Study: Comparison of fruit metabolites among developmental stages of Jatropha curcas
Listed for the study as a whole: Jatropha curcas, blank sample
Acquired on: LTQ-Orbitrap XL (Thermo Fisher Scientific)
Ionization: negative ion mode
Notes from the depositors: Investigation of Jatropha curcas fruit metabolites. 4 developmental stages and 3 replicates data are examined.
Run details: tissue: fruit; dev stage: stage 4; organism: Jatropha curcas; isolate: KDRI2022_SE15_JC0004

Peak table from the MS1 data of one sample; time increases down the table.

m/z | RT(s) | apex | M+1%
551.035 | 763 | 1.2e6 | 22
367.043 | 763 | 8.5e5 | 15
265.092 | 772 | 4.7e6 | 8
297.118 | 777 | 5.9e6 | 10
600.221 | 777 | 8.0e5 | 25
218.962 | 782 | 6.9e6 | -
220.959 | 782 | 4.4e6 | -
162.953 | 782 | 1.2e6 | -
161.045 | 782 | 1.1e6 | -
349.105 | 782 | 1.0e6 | 4
295.103 | 788 | 4.0e6 | 11
536.111 | 789 | 1.1e6 | 23
309.118 | 789 | 1.0e6 | 13
325.113 | 793 | 5.7e6 | 10
350.087 | 793 | 1.8e6 | 16
628.216 | 793 | 8.0e5 | 27
244.986 | 798 | 1.1e7 | 3
490.979 | 798 | 9.6e6 | 11
331.066 | 798 | 3.3e6 | 12
411.023 | 798 | 2.2e6 | 12
241.002 | 800 | 1.7e6 | -
169.014 | 800 | 1.3e6 | 7
245.984 | 800 | 9.8e5 | -
245.488 | 805 | 1.5e6 | 4
368.098 | 818 | 7.5e6 | 15
717.206 | 818 | 8.4e5 | 34
347.097 | 832 | 9.5e5 | -
323.134 | 844 | 2.3e6 | 13
567.191 | 846 | 7.9e5 | 23
592.158 | 848 | 2.8e6 | 29
463.019 | 848 | 1.1e6 | 15
243.050 | 849 | 1.7e7 | 11
487.107 | 849 | 8.4e6 | 17
343.066 | 849 | 3.8e6 | 13
587.123 | 849 | 2.1e6 | 22
169.014 | 856 | 6.7e6 | 10
347.097 | 856 | 9.5e5 | -
518.122 | 858 | 1.3e6 | 23
125.024 | 858 | 1.1e6 | 5
411.023 | 867 | 2.9e7 | 14
